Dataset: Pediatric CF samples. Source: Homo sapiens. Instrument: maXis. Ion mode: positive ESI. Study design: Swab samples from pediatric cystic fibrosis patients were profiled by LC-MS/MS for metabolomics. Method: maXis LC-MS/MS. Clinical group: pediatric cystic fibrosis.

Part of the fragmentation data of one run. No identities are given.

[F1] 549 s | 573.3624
571.421 (13), 571.398 (14), 458.344 (7), 395.370 (6), 359.277 (6), 337.107 (11), 301.281 (6), 301.135 (6), 293.210 (9), 258.030 (12), 257.029 (100), 239.015 (14), 233.129 (6), 211.026 (21), 206.163 (8), 183.030 (34), 180.072 (7), 171.029 (14), 167.032 (12), 165.017 (10), 131.069 (6), 107.009 (6)

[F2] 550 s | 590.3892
587.448 (3), 537.359 (3), 537.268 (15), 463.176 (4), 365.142 (5), 339.145 (7), 313.093 (8), 258.030 (12), 257.028 (100), 256.015 (3), 255.013 (14), 239.022 (7), 237.001 (7), 227.021 (4), 212.023 (3), 211.022 (13), 210.012 (6), 209.007 (24), 199.127 (8), 190.995 (4), 183.030 (11), 77.037 (3)

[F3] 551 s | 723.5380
723.531 (20), 721.527 (16), 721.439 (26), 721.371 (31), 543.444 (25), 542.440 (91), 506.327 (28), 505.334 (19), 447.288 (30), 425.312 (36), 407.296 (19), 389.248 (52), 360.244 (19), 349.254 (34), 291.214 (42), 244.156 (21), 234.174 (19), 233.172 (78), 186.124 (32), 175.133 (100), 157.123 (24), 117.092 (78)

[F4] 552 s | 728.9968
728.991 (100), 727.476 (29), 726.481 (60), 726.022 (15), 677.447 (13), 621.420 (11), 563.373 (33), 506.326 (18), 505.336 (13), 447.291 (32), 389.249 (20), 365.133 (22), 360.249 (11), 337.101 (16), 313.196 (12), 302.205 (11), 291.217 (23), 233.170 (15), 186.125 (37), 175.134 (52), 157.105 (17), 117.093 (24)

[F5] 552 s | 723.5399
721.380 (36), 621.424 (23), 542.435 (54), 540.460 (17), 503.312 (18), 500.382 (19), 465.344 (28), 425.313 (21), 389.253 (18), 365.141 (18), 349.264 (17), 337.099 (20), 331.220 (32), 291.216 (73), 273.181 (20), 262.198 (15), 233.175 (75), 186.121 (38), 175.132 (92), 157.124 (34), 117.091 (100), 115.076 (32)

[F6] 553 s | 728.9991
729.009 (100), 727.476 (43), 727.016 (19), 726.477 (73), 679.454 (19), 622.414 (20), 621.413 (18), 563.370 (24), 505.345 (37), 447.295 (52), 389.251 (51), 365.129 (34), 337.106 (28), 291.215 (37), 275.212 (18), 273.185 (20), 244.166 (34), 233.171 (34), 186.122 (52), 175.131 (44), 157.105 (20), 117.093 (66)

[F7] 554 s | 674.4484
672.462 (13), 672.410 (13), 671.446 (16), 509.271 (19), 435.207 (18), 407.199 (26), 380.144 (25), 379.138 (63), 365.131 (45), 337.101 (88), 333.133 (42), 323.077 (62), 305.063 (100), 295.083 (22), 279.123 (50), 277.067 (46), 251.129 (12), 249.074 (14), 205.084 (14), 163.079 (16), 121.064 (13), 95.088 (13)

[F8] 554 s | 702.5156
702.519 (21), 699.450 (15), 542.440 (23), 541.472 (35), 540.462 (92), 523.451 (18), 505.407 (12), 502.320 (11), 493.276 (14), 384.377 (11), 369.080 (17), 367.068 (13), 365.136 (38), 349.174 (12), 338.103 (21), 337.103 (100), 323.078 (10), 285.096 (10), 277.068 (15), 195.122 (10), 163.075 (18), 156.100 (32)

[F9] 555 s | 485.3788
485.381 (100), 483.344 (3), 482.393 (3), 471.353 (3), 465.327 (3), 423.322 (5), 390.346 (4), 375.245 (3), 341.212 (3), 327.231 (3), 325.214 (6), 269.192 (6), 253.193 (3), 245.184 (5), 212.156 (4), 179.027 (4), 167.145 (5), 165.122 (3), 159.116 (4), 152.006 (3), 151.147 (3), 149.098 (5)

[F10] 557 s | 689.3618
689.356 (100), 687.500 (33), 687.427 (11), 633.309 (16), 510.448 (16), 498.280 (13), 497.270 (27), 482.357 (13), 480.260 (27), 479.264 (48), 423.189 (12), 367.138 (10), 337.102 (23), 334.735 (13), 280.263 (15), 243.137 (11), 215.022 (12), 197.009 (26), 187.020 (12), 177.089 (13), 151.000 (10), 149.071 (12)

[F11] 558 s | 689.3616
689.367 (100), 687.489 (25), 686.456 (11), 552.418 (13), 545.308 (18), 497.273 (36), 479.258 (47), 424.197 (14), 423.194 (27), 408.357 (9), 349.189 (10), 338.100 (9), 337.103 (61), 291.185 (12), 269.215 (12), 244.180 (11), 238.175 (10), 217.197 (10), 198.981 (10), 197.006 (9), 187.021 (17), 168.149 (12)

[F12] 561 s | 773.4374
721.326 (2), 545.240 (2), 461.337 (7), 460.325 (34), 460.272 (3), 459.322 (100), 457.308 (3), 448.286 (3), 439.349 (2), 410.177 (2), 396.196 (2), 365.134 (2), 338.105 (9), 337.103 (32), 267.050 (4), 177.093 (2), 172.148 (2), 133.086 (2), 112.078 (2), 109.104 (2), 99.091 (2), 79.067 (2)

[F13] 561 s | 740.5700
738.508 (12), 723.544 (26), 560.501 (17), 542.486 (20), 396.358 (10), 380.369 (13), 379.355 (15), 342.308 (11), 329.224 (16), 327.115 (12), 312.294 (11), 311.293 (100), 300.298 (12), 291.235 (14), 261.219 (18), 260.234 (11), 244.214 (18), 231.210 (12), 191.151 (11), 161.134 (11), 159.115 (13), 118.101 (11)

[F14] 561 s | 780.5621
780.558 (100), 778.540 (9), 778.397 (18), 777.394 (22), 585.418 (11), 541.392 (8), 463.330 (11), 463.235 (12), 454.334 (10), 398.278 (8), 366.143 (10), 365.136 (9), 337.103 (20), 331.339 (10), 313.272 (9), 309.277 (20), 197.105 (9), 193.128 (9), 184.073 (53), 173.119 (13), 159.135 (9), 115.078 (16)

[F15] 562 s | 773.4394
771.500 (2), 621.417 (2), 531.370 (1), 495.160 (1), 477.338 (2), 461.324 (7), 460.326 (37), 460.266 (1), 459.490 (1), 459.322 (100), 459.259 (2), 457.317 (1), 438.340 (2), 398.258 (1), 383.023 (2), 365.011 (2), 339.032 (2), 338.107 (11), 337.103 (26), 227.130 (1), 201.165 (1), 133.084 (1)

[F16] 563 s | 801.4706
801.476 (2), 799.580 (7), 798.977 (2), 797.532 (2), 477.331 (3), 461.331 (8), 460.326 (35), 459.323 (100), 437.333 (5), 379.321 (2), 366.142 (8), 365.134 (46), 338.108 (4), 311.236 (2), 265.156 (2), 226.947 (3), 205.125 (2), 199.138 (3), 186.119 (2), 178.059 (2), 175.147 (2), 154.088 (2)

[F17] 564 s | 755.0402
679.461 (29), 621.414 (22), 585.411 (25), 576.495 (32), 564.378 (19), 505.335 (30), 447.290 (32), 407.301 (39), 390.254 (20), 389.253 (35), 365.135 (19), 302.204 (19), 273.188 (40), 233.176 (100), 215.160 (21), 215.142 (32), 186.122 (29), 175.133 (78), 157.122 (33), 157.103 (22), 133.087 (19), 117.090 (71)

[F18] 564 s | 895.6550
895.651 (10), 893.610 (5), 679.609 (4), 555.314 (4), 551.353 (4), 509.385 (4), 505.368 (4), 478.334 (3), 477.331 (3), 463.342 (4), 461.327 (9), 460.328 (23), 459.323 (100), 451.345 (4), 437.326 (3), 417.334 (4), 414.143 (5), 389.238 (4), 383.260 (5), 365.133 (8), 337.101 (4), 124.087 (3)

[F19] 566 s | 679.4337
679.436 (25), 677.448 (6), 677.392 (3), 613.404 (3), 549.283 (3), 495.809 (3), 450.294 (3), 384.203 (3), 381.182 (3), 379.208 (4), 367.139 (3), 366.136 (16), 365.133 (100), 339.104 (3), 338.106 (6), 337.146 (4), 337.103 (44), 333.272 (4), 263.261 (3), 207.136 (3), 191.108 (3), 155.103 (3)

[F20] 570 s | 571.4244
571.417 (100), 569.491 (10), 554.472 (5), 473.314 (5), 370.369 (5), 365.131 (16), 341.297 (5), 329.210 (6), 327.286 (5), 312.295 (9), 309.279 (10), 300.253 (5), 283.182 (5), 237.217 (5), 229.138 (5), 219.176 (5), 217.106 (5), 202.172 (6), 199.069 (6), 116.012 (5), 89.063 (8), 87.043 (7)

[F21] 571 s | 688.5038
686.486 (12), 685.519 (9), 654.466 (10), 653.462 (37), 485.372 (9), 484.371 (20), 483.369 (44), 481.358 (9), 465.363 (10), 415.233 (62), 398.227 (17), 397.223 (63), 337.102 (11), 295.010 (12), 283.265 (10), 248.764 (9), 228.132 (26), 227.129 (100), 221.108 (9), 189.163 (13), 189.112 (37), 125.097 (15)

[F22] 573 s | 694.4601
694.456 (100), 692.474 (8), 691.510 (6), 691.451 (21), 581.418 (3), 506.428 (4), 506.346 (12), 505.347 (26), 491.390 (4), 485.376 (5), 438.217 (10), 437.220 (15), 423.365 (4), 379.353 (6), 227.124 (13), 211.092 (25), 198.125 (4), 190.117 (4), 189.119 (4), 177.113 (5), 151.108 (6), 87.042 (4)

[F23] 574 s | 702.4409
481.209 (11), 425.142 (9), 369.077 (21), 365.136 (12), 351.070 (6), 337.105 (6), 323.073 (6), 315.032 (5), 314.021 (13), 313.018 (67), 312.005 (5), 311.004 (11), 296.010 (11), 295.009 (100), 277.001 (9), 267.013 (14), 264.997 (5), 251.014 (6), 250.007 (5), 249.002 (19), 223.026 (11), 221.021 (5)

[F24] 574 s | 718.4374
716.449 (24), 715.523 (13), 715.428 (23), 525.275 (32), 497.276 (17), 423.202 (47), 395.142 (15), 339.145 (15), 339.071 (19), 338.103 (17), 337.103 (100), 323.144 (19), 311.079 (16), 311.003 (15), 295.155 (21), 293.067 (19), 283.007 (17), 267.082 (14), 264.993 (28), 239.021 (17), 227.125 (15), 125.098 (14)

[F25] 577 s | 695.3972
695.396 (100), 693.622 (5), 693.453 (14), 693.380 (9), 692.451 (4), 640.287 (4), 639.341 (7), 621.321 (7), 619.311 (4), 594.337 (9), 593.330 (23), 565.261 (4), 539.281 (5), 538.278 (6), 521.262 (7), 519.243 (4), 505.363 (4), 419.204 (11), 397.222 (5), 362.242 (6), 337.100 (5), 285.012 (4)

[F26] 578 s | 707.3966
707.398 (100), 705.449 (2), 653.341 (3), 652.332 (4), 651.335 (21), 633.330 (2), 595.270 (2), 579.278 (2), 578.268 (2), 577.261 (6), 533.273 (2), 521.200 (1), 505.273 (2), 371.092 (2), 366.135 (3), 365.135 (11), 315.034 (5), 314.025 (2), 298.027 (1), 297.023 (10), 296.008 (2), 295.010 (4)

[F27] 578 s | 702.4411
481.207 (6), 426.151 (5), 425.143 (15), 379.146 (7), 371.095 (6), 369.079 (34), 365.132 (6), 351.070 (7), 337.100 (8), 323.076 (8), 315.035 (30), 314.021 (5), 313.019 (86), 297.023 (34), 296.010 (11), 295.007 (100), 268.017 (5), 267.012 (28), 249.002 (29), 224.025 (8), 223.021 (18), 221.007 (7)

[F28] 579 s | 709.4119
709.411 (100), 707.568 (1), 707.513 (1), 707.395 (55), 655.363 (1), 654.357 (1), 653.349 (6), 652.329 (3), 651.334 (6), 633.344 (1), 607.342 (1), 597.281 (1), 580.279 (1), 579.284 (3), 577.267 (2), 366.137 (3), 365.136 (14), 337.100 (2), 315.034 (1), 299.028 (1), 298.030 (2), 297.022 (2)

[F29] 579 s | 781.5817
781.587 (27), 679.456 (32), 674.505 (24), 563.379 (47), 505.333 (47), 465.338 (30), 447.290 (29), 389.250 (31), 349.260 (45), 337.104 (26), 302.203 (24), 291.218 (77), 244.165 (29), 233.175 (100), 215.144 (32), 186.125 (38), 184.071 (40), 176.134 (25), 175.133 (83), 157.123 (41), 117.092 (82), 115.075 (22)

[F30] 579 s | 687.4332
685.496 (40), 481.383 (11), 427.162 (12), 333.048 (17), 319.228 (12), 316.026 (16), 315.032 (98), 313.019 (20), 301.027 (19), 297.024 (100), 295.007 (32), 285.093 (12), 283.004 (13), 279.013 (13), 267.010 (18), 255.016 (10), 251.018 (16), 249.000 (17), 229.044 (19), 225.040 (16), 223.023 (13), 211.021 (19)

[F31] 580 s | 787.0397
787.042 (100), 785.068 (13), 784.560 (36), 784.063 (27), 621.415 (25), 563.374 (31), 505.336 (25), 503.320 (20), 474.355 (17), 448.294 (14), 447.298 (33), 389.254 (23), 365.138 (18), 337.106 (38), 331.230 (13), 302.712 (13), 302.210 (15), 233.173 (45), 215.142 (27), 175.135 (21), 117.091 (27), 115.076 (26)

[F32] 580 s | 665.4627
665.459 (100), 663.476 (44), 663.421 (36), 662.475 (9), 621.405 (15), 600.424 (34), 599.427 (97), 463.302 (11), 423.381 (9), 409.212 (27), 387.240 (9), 365.133 (22), 351.222 (12), 337.103 (13), 325.195 (22), 321.242 (10), 307.264 (10), 239.152 (11), 183.212 (12), 158.962 (10), 155.074 (11), 140.049 (9)

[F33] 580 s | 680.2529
677.576 (2), 677.476 (4), 676.517 (1), 669.454 (1), 423.376 (1), 379.363 (2), 367.144 (4), 366.140 (24), 365.361 (1), 365.135 (100), 344.307 (1), 341.214 (1), 339.331 (1), 338.108 (8), 337.103 (44), 243.099 (2), 239.222 (1), 208.193 (1), 192.089 (2), 167.109 (1), 135.121 (2), 103.036 (1)

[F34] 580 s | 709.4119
709.413 (100), 707.395 (49), 654.372 (3), 653.349 (7), 652.341 (2), 651.337 (8), 608.345 (1), 607.349 (2), 595.274 (1), 580.274 (1), 579.281 (3), 578.260 (1), 577.262 (2), 521.200 (1), 366.144 (2), 365.135 (14), 338.105 (4), 337.104 (14), 317.048 (1), 315.034 (2), 298.024 (1), 297.023 (2)

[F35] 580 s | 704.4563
651.331 (12), 427.159 (11), 425.139 (7), 379.138 (6), 371.097 (19), 369.082 (9), 366.141 (6), 365.135 (32), 337.102 (35), 323.078 (8), 316.038 (9), 315.034 (79), 313.018 (24), 298.026 (17), 297.022 (100), 295.008 (18), 269.029 (6), 267.014 (11), 251.018 (10), 249.001 (19), 225.037 (6), 223.023 (10)

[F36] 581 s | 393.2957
393.296 (22), 375.207 (5), 265.157 (5), 260.199 (4), 224.119 (4), 223.107 (3), 217.191 (4), 187.150 (4), 171.102 (5), 168.039 (4), 167.033 (4), 150.026 (14), 149.023 (100), 121.028 (6), 109.099 (6), 89.061 (5), 83.047 (5)

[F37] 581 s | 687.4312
685.489 (28), 684.534 (9), 510.385 (12), 509.367 (10), 371.085 (18), 315.034 (71), 313.022 (14), 301.017 (27), 298.028 (20), 297.022 (100), 295.009 (14), 283.003 (20), 269.024 (11), 267.014 (18), 255.009 (12), 251.014 (21), 249.003 (11), 225.039 (33), 223.019 (12), 211.027 (14), 189.110 (14), 125.099 (10)

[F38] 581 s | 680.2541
678.451 (5), 677.465 (5), 677.398 (4), 421.343 (2), 421.223 (2), 366.141 (23), 365.134 (100), 339.103 (4), 338.104 (10), 337.101 (66), 312.249 (2), 275.161 (5), 272.175 (3), 255.166 (2), 243.108 (2), 227.198 (3), 219.138 (2), 215.161 (3), 197.199 (3), 181.165 (3), 181.128 (3), 127.079 (3)

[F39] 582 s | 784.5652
784.558 (3), 737.499 (2), 679.456 (2), 563.372 (2), 505.335 (4), 465.340 (2), 447.294 (3), 415.271 (3), 414.268 (19), 413.264 (53), 407.300 (2), 395.302 (3), 394.298 (24), 393.295 (100), 389.247 (3), 291.216 (5), 233.172 (5), 215.145 (5), 186.122 (5), 175.132 (8), 157.121 (4), 117.092 (6)

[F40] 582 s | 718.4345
715.513 (18), 525.274 (14), 498.283 (13), 497.275 (28), 424.207 (19), 423.201 (100), 397.221 (28), 393.295 (13), 367.136 (42), 339.065 (13), 329.010 (13), 325.194 (12), 323.145 (61), 311.075 (22), 311.004 (30), 309.029 (15), 295.153 (12), 293.062 (17), 264.996 (13), 239.090 (27), 167.029 (16), 149.055 (13)

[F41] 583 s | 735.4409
733.495 (9), 733.413 (6), 678.425 (3), 635.371 (4), 599.438 (7), 414.271 (5), 413.266 (44), 393.293 (4), 367.138 (6), 366.140 (23), 365.135 (100), 352.116 (3), 349.255 (3), 301.167 (3), 279.008 (3), 223.098 (3), 177.111 (3), 177.051 (3), 155.109 (4), 151.110 (3), 133.079 (3), 90.973 (3)

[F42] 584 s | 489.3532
487.351 (10), 487.278 (5), 446.335 (6), 366.120 (3), 361.195 (4), 307.137 (4), 249.066 (5), 234.116 (13), 233.115 (100), 233.075 (5), 231.053 (5), 228.206 (5), 227.153 (4), 202.127 (3), 186.153 (4), 169.119 (5), 158.104 (6), 143.105 (10), 133.109 (9), 127.075 (4), 121.063 (4), 113.060 (5)

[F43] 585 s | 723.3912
723.390 (100), 721.451 (2), 720.490 (2), 669.351 (2), 668.339 (4), 667.328 (15), 621.346 (1), 612.268 (3), 611.253 (2), 599.422 (2), 594.264 (2), 593.262 (2), 521.280 (3), 499.283 (2), 424.198 (2), 365.132 (2), 338.113 (2), 337.104 (31), 323.156 (1), 295.158 (2), 199.176 (3), 133.083 (1)

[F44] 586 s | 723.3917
723.390 (100), 721.587 (3), 721.523 (5), 721.473 (5), 721.402 (5), 720.553 (4), 720.395 (4), 719.460 (3), 668.341 (14), 667.331 (22), 601.433 (3), 599.423 (4), 593.323 (3), 509.197 (3), 413.270 (4), 351.231 (3), 338.112 (3), 337.102 (57), 295.149 (3), 210.068 (3), 189.170 (3), 133.090 (4)

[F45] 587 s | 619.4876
619.494 (96), 617.476 (100), 617.389 (17), 601.479 (8), 558.013 (7), 510.272 (7), 364.332 (9), 335.216 (16), 335.184 (9), 333.164 (9), 324.295 (7), 321.294 (8), 321.234 (22), 319.223 (41), 317.166 (8), 312.299 (8), 311.290 (16), 228.114 (9), 225.110 (10), 173.094 (8), 135.119 (8), 133.101 (10)

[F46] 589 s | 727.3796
725.526 (6), 725.419 (4), 724.503 (3), 724.394 (10), 723.536 (3), 723.380 (4), 600.435 (4), 599.425 (9), 522.374 (3), 484.364 (4), 483.368 (6), 453.249 (7), 413.261 (4), 365.128 (3), 339.102 (3), 338.104 (22), 337.103 (100), 227.127 (6), 177.111 (3), 147.114 (3), 116.115 (3), 87.043 (3)

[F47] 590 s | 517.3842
517.379 (35), 515.367 (5), 514.437 (3), 479.340 (4), 423.477 (3), 396.200 (4), 361.188 (4), 291.173 (4), 268.136 (4), 262.146 (18), 261.190 (3), 261.146 (100), 249.075 (4), 233.114 (5), 201.123 (4), 184.885 (4), 171.100 (4), 163.113 (4), 147.110 (4), 133.103 (3), 120.094 (4), 95.084 (4)

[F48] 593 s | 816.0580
816.062 (100), 813.589 (51), 813.093 (18), 679.473 (20), 622.420 (13), 621.412 (22), 563.383 (19), 505.348 (24), 503.329 (12), 476.332 (16), 447.289 (28), 389.249 (20), 360.250 (16), 302.206 (14), 273.187 (34), 244.161 (31), 233.175 (18), 215.140 (16), 186.126 (21), 176.133 (17), 175.132 (24), 117.091 (24)

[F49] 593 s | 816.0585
816.060 (100), 814.088 (24), 813.576 (25), 813.086 (27), 737.509 (13), 679.461 (14), 622.426 (11), 621.410 (13), 563.372 (18), 505.336 (23), 447.291 (26), 445.280 (11), 389.253 (11), 337.108 (11), 331.219 (16), 244.164 (25), 233.174 (15), 215.144 (12), 186.122 (18), 175.133 (33), 157.119 (20), 117.092 (24)

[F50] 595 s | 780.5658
780.562 (69), 778.641 (32), 778.432 (29), 777.551 (35), 737.503 (48), 679.469 (28), 621.406 (35), 546.377 (29), 487.327 (30), 465.354 (40), 447.297 (56), 331.235 (38), 323.257 (33), 270.715 (42), 233.175 (68), 215.165 (31), 184.071 (66), 175.131 (95), 175.066 (28), 159.135 (27), 157.123 (65), 117.091 (100)

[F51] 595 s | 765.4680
765.471 (37), 763.587 (20), 763.465 (36), 762.562 (11), 761.536 (9), 761.466 (11), 453.293 (12), 452.344 (10), 449.311 (11), 445.266 (11), 366.139 (28), 365.135 (100), 338.119 (10), 337.103 (32), 309.249 (22), 234.180 (9), 221.148 (16), 203.177 (14), 177.110 (17), 154.091 (10), 123.120 (11), 117.090 (19)

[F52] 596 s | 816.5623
816.557 (100), 814.086 (35), 813.591 (32), 813.079 (28), 795.544 (26), 737.489 (15), 680.463 (22), 679.456 (35), 621.416 (22), 563.376 (39), 505.331 (51), 447.290 (53), 445.274 (21), 389.251 (37), 291.215 (20), 273.189 (29), 244.167 (25), 233.171 (25), 215.145 (35), 186.125 (43), 175.132 (52), 117.090 (27)

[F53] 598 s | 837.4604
837.462 (100), 835.568 (16), 835.446 (14), 834.671 (12), 719.252 (8), 661.475 (11), 534.391 (9), 491.370 (8), 428.298 (7), 425.080 (7), 367.146 (8), 339.196 (8), 338.107 (12), 337.097 (20), 321.232 (10), 312.297 (7), 311.291 (20), 292.219 (8), 283.163 (8), 241.145 (8), 213.144 (8), 185.029 (8)

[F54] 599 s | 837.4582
837.461 (100), 835.654 (8), 835.578 (29), 834.570 (13), 833.533 (8), 770.554 (12), 718.512 (9), 533.370 (9), 423.246 (8), 408.329 (9), 364.261 (14), 347.286 (9), 315.294 (9), 311.295 (33), 295.216 (9), 244.175 (12), 240.153 (11), 207.103 (10), 200.954 (8), 189.122 (11), 163.075 (12), 95.057 (8)

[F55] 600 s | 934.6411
750.440 (23), 749.429 (53), 731.421 (38), 693.370 (50), 676.349 (16), 675.349 (22), 638.304 (42), 637.296 (72), 620.293 (18), 619.284 (29), 584.370 (19), 583.358 (28), 582.238 (24), 581.240 (60), 563.225 (14), 533.375 (14), 528.295 (41), 527.298 (100), 471.240 (48), 416.174 (24), 415.176 (58), 337.103 (16)

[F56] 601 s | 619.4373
619.434 (100), 617.471 (27), 617.411 (26), 616.461 (18), 603.424 (10), 482.289 (8), 477.343 (8), 464.369 (8), 409.358 (8), 361.205 (8), 349.182 (9), 337.233 (19), 337.104 (19), 319.221 (16), 309.241 (8), 255.169 (9), 236.131 (8), 197.075 (29), 173.116 (8), 139.069 (8), 120.990 (10), 109.095 (9)

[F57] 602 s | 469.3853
469.381 (100), 467.352 (7), 451.360 (6), 414.434 (5), 411.197 (7), 291.220 (5), 282.158 (5), 256.266 (5), 245.186 (4), 234.182 (4), 208.167 (5), 199.001 (4), 180.992 (5), 153.098 (5), 149.093 (5), 139.107 (4), 122.108 (4), 119.086 (7), 111.089 (6), 97.097 (5), 95.048 (4)

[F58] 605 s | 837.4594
837.458 (100), 835.487 (18), 833.575 (3), 782.404 (3), 781.394 (7), 725.336 (3), 641.335 (3), 539.258 (3), 537.265 (3), 521.414 (4), 485.350 (4), 356.298 (3), 353.341 (3), 338.104 (3), 337.106 (11), 311.295 (6), 295.228 (3), 233.178 (3), 204.154 (3), 175.137 (6), 175.098 (3), 117.088 (3)

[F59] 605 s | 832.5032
830.669 (14), 829.642 (33), 829.506 (14), 640.335 (32), 639.331 (100), 612.342 (15), 583.275 (14), 538.275 (50), 537.267 (77), 519.389 (24), 517.385 (14), 491.355 (14), 489.347 (14), 481.206 (57), 453.134 (22), 435.202 (53), 423.089 (18), 407.132 (16), 377.083 (29), 368.997 (19), 335.148 (28), 279.080 (26)

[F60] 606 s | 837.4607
837.459 (100), 835.577 (5), 835.479 (36), 834.547 (4), 833.601 (3), 833.482 (3), 781.393 (5), 770.549 (3), 690.988 (3), 621.413 (3), 616.472 (3), 436.210 (4), 379.139 (3), 363.250 (3), 312.291 (3), 311.291 (12), 309.220 (3), 233.173 (4), 175.133 (7), 157.119 (4), 117.089 (3), 115.077 (4)
